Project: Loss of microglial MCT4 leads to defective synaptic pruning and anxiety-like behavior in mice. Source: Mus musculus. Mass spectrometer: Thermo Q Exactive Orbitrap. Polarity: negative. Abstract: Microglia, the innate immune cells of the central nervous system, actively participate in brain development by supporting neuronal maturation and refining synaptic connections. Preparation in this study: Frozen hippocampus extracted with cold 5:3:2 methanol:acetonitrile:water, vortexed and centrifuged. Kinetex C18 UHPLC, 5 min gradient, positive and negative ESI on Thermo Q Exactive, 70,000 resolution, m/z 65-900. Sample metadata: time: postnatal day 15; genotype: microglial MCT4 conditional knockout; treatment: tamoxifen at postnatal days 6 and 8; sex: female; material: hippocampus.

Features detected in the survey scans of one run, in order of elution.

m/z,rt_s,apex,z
481.301,135,6.4e3,-
404.328,135,5.4e3,-
240.100,135,5.3e3,-
176.093,135,5.2e3,-
429.213,135,5.2e3,-
512.361,135,5.1e3,-
203.093,135,4.6e3,-
144.030,136,2.1e4,-
98.034,136,1.7e4,-
161.009,136,1.7e4,-
85.003,136,1.2e4,-
109.998,136,1.0e4,-
197.046,136,9.7e3,-
170.010,136,8.8e3,-
145.998,136,8.5e3,-
154.040,136,8.5e3,-
170.035,136,7.2e3,-
136.998,136,7.1e3,-
172.038,136,6.9e3,-
187.036,136,6.8e3,-
176.045,136,6.2e3,-
133.003,136,5.9e3,-
115.029,136,5.9e3,-
148.070,136,5.5e3,-
389.260,136,4.4e3,-
118.003,136,9.8e4,-
159.030,136,7.9e4,1
69.008,136,7.0e4,-
144.019,136,5.8e4,-
119.024,136,4.8e4,-
142.015,136,4.7e4,-
130.027,136,3.2e4,-
186.041,136,3.2e4,-
128.011,136,3.2e4,-
138.030,136,3.0e4,-
109.003,136,2.9e4,-
163.025,136,2.8e4,-
133.998,136,2.8e4,-
123.019,136,2.6e4,-
167.035,136,2.0e4,-
